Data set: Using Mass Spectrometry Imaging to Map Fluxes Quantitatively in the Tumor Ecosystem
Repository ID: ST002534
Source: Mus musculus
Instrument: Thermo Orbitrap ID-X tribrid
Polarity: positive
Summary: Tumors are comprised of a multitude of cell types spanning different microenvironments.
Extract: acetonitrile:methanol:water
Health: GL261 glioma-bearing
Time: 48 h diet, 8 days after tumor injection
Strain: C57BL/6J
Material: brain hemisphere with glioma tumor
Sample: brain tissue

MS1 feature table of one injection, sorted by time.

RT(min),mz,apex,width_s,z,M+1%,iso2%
2.97,212.092,3.5e4,11,-,-,-
2.97,126.066,1.0e4,24,-,-,-
2.97,777.563,8.2e3,17,-,-,-
2.97,95.060,6.9e3,9,-,-,-
2.97,148.097,6.6e3,13,-,-,-
2.97,809.580,5.7e3,9,-,-,-
2.97,167.075,5.3e3,11,-,-,-
2.97,80.037,4.8e3,19,-,-,-
2.97,72.081,3.7e3,8,-,-,-
2.97,415.211,3.5e3,17,-,-,-
2.97,235.913,3.3e3,19,-,-,-
2.97,784.577,3.0e3,13,-,-,-
2.97,730.593,2.8e3,10,-,-,-
3.00,123.055,4.4e4,28,1,9,-
3.00,234.077,1.7e4,72,-,-,-
3.00,836.544,1.6e4,55,-,-,-
3.00,276.180,1.3e4,23,-,-,-
3.00,116.143,1.2e4,34,-,-,-
3.00,195.122,8.3e3,11,-,-,-
3.00,103.075,7.2e3,13,-,-,-
3.00,737.579,6.9e3,15,-,-,-
3.00,332.324,5.9e3,15,-,-,-
3.00,829.695,5.0e3,13,-,-,-
3.00,110.071,5.0e3,13,-,-,-
3.00,770.618,4.9e3,17,-,-,-
3.00,128.070,4.3e3,9,-,-,-
3.00,368.352,4.2e3,23,-,-,-
3.00,180.102,3.8e3,17,-,-,-
3.00,468.389,3.1e3,17,-,-,-
3.03,137.045,7.5e4,8,-,-,-
3.03,146.980,2.9e4,17,-,-,-
3.03,138.091,2.3e4,19,-,-,-
3.03,130.159,2.1e4,10,-,-,-
3.03,150.112,1.2e4,15,-,-,-
3.03,83.060,9.1e3,23,-,-,-
3.03,74.060,8.7e3,13,-,-,-
3.03,123.080,8.6e3,8,-,-,-
3.03,276.109,8.0e3,11,-,-,-
3.03,112.051,7.9e3,11,-,-,-
3.03,118.122,7.5e3,19,-,-,-
3.03,444.405,6.9e3,26,-,-,-
3.03,773.628,6.0e3,35,-,-,-
3.03,118.086,5.9e3,24,-,-,-
3.03,753.562,5.3e3,32,-,-,-
3.03,536.165,4.3e3,51,-,-,-
3.03,451.927,4.2e3,15,-,-,-
3.03,776.639,4.1e3,11,-,-,-
3.03,134.063,3.8e3,11,-,-,-
3.03,200.094,3.1e3,10,-,-,-
3.03,337.083,2.9e3,17,-,-,-
3.06,166.072,4.1e4,13,-,-,-
3.06,138.049,2.5e4,8,-,-,-
3.06,194.085,2.3e4,17,-,-,-
3.06,114.091,1.6e4,30,-,-,-
3.06,121.086,1.1e4,19,-,-,-
3.06,271.092,9.8e3,11,-,-,-
3.06,167.076,8.9e3,11,-,-,-
3.06,166.086,8.9e3,11,-,-,-
3.06,158.154,8.3e3,21,-,-,-
3.06,90.021,7.7e3,21,-,-,-
3.06,691.598,7.4e3,30,-,-,-
3.06,188.070,5.9e3,32,-,-,-
3.06,86.060,5.9e3,32,-,-,-
3.06,168.079,5.5e3,13,-,-,-
3.06,469.938,5.5e3,13,-,-,-
3.06,231.108,5.3e3,15,-,-,-
3.06,151.096,5.2e3,30,-,-,-
3.06,163.075,4.7e3,28,-,-,-
3.06,204.122,4.3e3,17,-,-,-
3.06,363.177,4.1e3,10,-,-,-
3.06,334.073,3.8e3,13,-,-,-
3.06,274.165,3.6e3,15,-,-,-
3.06,652.571,3.2e3,19,-,-,-
3.06,127.087,2.9e3,34,-,-,-
3.10,330.060,2.3e4,19,1,14,-
3.10,202.180,1.9e4,68,-,-,-
3.10,141.059,1.5e4,8,-,-,-
3.10,335.077,1.2e4,21,-,-,-
3.10,221.144,9.7e3,30,-,-,-
3.10,139.050,8.2e3,13,-,-,-
3.10,769.557,7.2e3,28,-,-,-
3.10,223.111,6.6e3,8,-,-,-
3.10,158.117,5.4e3,30,-,-,-
3.10,120.081,4.6e3,24,-,-,-
3.10,400.244,4.3e3,13,-,-,-
3.10,240.142,3.8e3,13,-,-,-
3.10,765.601,3.7e3,17,-,-,-
3.10,332.185,3.7e3,17,-,-,-
3.10,794.560,3.3e3,34,-,-,-
3.10,733.612,3.2e3,38,-,-,-
3.10,165.112,3.1e3,17,-,-,-
3.13,139.050,2.4e4,17,-,-,-
3.13,665.583,2.1e4,70,-,-,-
3.13,274.092,1.5e4,15,-,-,-
3.13,121.966,1.2e4,17,-,-,-
3.13,145.134,9.5e3,26,-,-,-
3.13,113.035,9.3e3,9,-,-,-
3.13,103.075,9.1e3,47,-,-,-
3.13,100.076,9.0e3,23,-,-,-
3.13,786.601,8.0e3,28,-,-,-
3.13,336.080,6.6e3,11,-,-,-
3.13,729.590,6.4e3,19,-,-,-
3.13,245.077,6.2e3,17,-,-,-
3.13,179.048,6.2e3,45,-,-,-
3.13,771.622,5.6e3,9,-,-,-
3.13,247.099,5.4e3,28,-,-,-
3.13,828.692,5.2e3,15,-,-,-
3.13,403.233,4.9e3,23,-,-,-
3.13,832.584,4.4e3,17,-,-,-
3.13,750.542,4.3e3,41,-,-,-
3.13,267.059,3.9e3,9,-,-,-
3.13,145.985,3.7e3,19,-,-,-
3.13,365.207,3.5e3,19,-,-,-
3.13,746.608,3.5e3,11,-,-,-
3.13,126.055,3.5e3,17,-,-,-
3.16,138.043,2.2e4,7,-,-,-
3.16,150.113,2.0e4,11,-,-,-
3.16,220.142,9.3e3,11,-,-,-
3.16,110.071,5.7e3,8,-,-,-
3.16,246.096,5.7e3,22,-,-,-
3.16,292.103,5.5e3,15,-,-,-
3.16,244.263,5.0e3,21,-,-,-
3.16,488.358,4.5e3,38,-,-,-
3.16,233.915,3.3e3,19,-,-,-
3.19,130.159,2.1e4,17,-,-,-
3.19,110.035,1.5e4,7,-,-,-
3.19,223.111,9.6e3,11,-,-,-
3.19,132.102,8.5e3,15,-,-,-
3.19,133.060,6.5e3,22,-,-,-
3.19,192.087,4.8e3,7,-,-,-
3.19,324.129,3.7e3,15,-,-,-
3.19,190.080,3.6e3,13,-,-,-
3.19,96.044,3.4e3,26,-,-,-
3.19,245.093,2.9e3,19,-,-,-
3.22,239.106,5.9e4,15,1,22,-
3.22,224.114,1.7e4,19,-,-,-
3.22,225.118,1.5e4,15,-,-,-
3.22,226.121,1.5e4,21,-,-,-
3.22,198.087,1.1e4,21,-,-,-
3.22,89.060,8.8e3,24,-,-,-
3.22,94.040,8.2e3,9,-,-,-
3.22,248.103,6.0e3,17,-,-,-
3.22,107.060,6.0e3,26,-,-,-
3.22,141.053,5.5e3,9,-,-,-
3.22,772.625,4.5e3,57,-,-,-
3.22,532.384,4.2e3,49,-,-,-
3.22,449.009,3.5e3,15,-,-,-
3.22,193.100,3.3e3,9,-,-,-
3.22,151.087,3.0e3,53,-,-,-
3.22,81.053,3.0e3,21,-,-,-
3.22,79.029,2.8e3,17,-,-,-
3.25,227.124,1.5e4,19,-,-,-
3.25,200.094,9.5e3,17,-,-,-
3.25,135.067,8.3e3,21,-,-,-
3.25,162.037,6.5e3,9,-,-,-
3.25,95.060,6.4e3,28,-,-,-
3.25,249.106,5.6e3,26,-,-,-
3.25,239.102,5.4e3,19,-,-,-
3.25,88.058,5.0e3,24,-,-,-
3.25,199.091,3.1e3,11,-,-,-
3.25,444.332,3.0e3,41,-,-,-
3.28,159.028,7.9e4,19,1,17,15
3.28,273.084,4.8e4,15,-,-,-
3.28,119.035,4.1e4,19,1,13,10
3.28,220.142,2.2e4,9,-,-,-
3.28,275.091,2.0e4,13,-,-,-
3.28,274.088,1.8e4,13,-,-,-
3.28,112.051,1.3e4,13,-,-,-
3.28,277.098,9.9e3,7,-,-,-
3.28,222.108,8.0e3,21,-,-,-
3.28,161.092,7.8e3,9,-,-,-
3.28,217.118,7.5e3,9,-,-,-
3.28,199.180,7.4e3,26,-,-,-
3.28,175.001,6.5e3,7,-,-,-
3.28,111.038,5.4e3,17,-,-,-
3.28,335.006,5.2e3,15,-,-,-
3.28,204.089,3.9e3,40,-,-,-
3.28,333.328,3.8e3,21,-,-,-
3.28,170.092,3.1e3,30,-,-,-
3.31,229.155,5.2e4,21,1,13,-
3.31,439.353,4.3e4,38,1,22,-
3.31,221.145,3.6e4,17,1,13,-
3.31,110.035,2.5e4,15,-,-,-
3.31,219.138,1.3e4,17,-,-,-
3.31,276.094,1.3e4,13,-,-,-
3.31,241.151,1.3e4,22,-,-,-
3.31,159.026,1.2e4,15,-,-,-
3.31,94.040,7.5e3,17,-,-,-
3.31,85.028,7.2e3,13,-,-,-
3.31,229.151,7.0e3,11,-,-,-
3.31,732.553,5.3e3,45,-,-,-
3.31,273.079,4.5e3,19,-,-,-
3.31,227.069,4.2e3,17,-,-,-
3.31,790.559,4.0e3,45,-,-,-
3.31,112.041,3.0e3,15,-,-,-
3.31,290.269,2.8e3,19,-,-,-
3.34,194.103,1.3e4,11,-,-,-
3.34,187.108,1.2e4,13,-,-,-
3.34,295.066,1.0e4,11,-,-,-
3.34,193.099,9.4e3,13,-,-,-
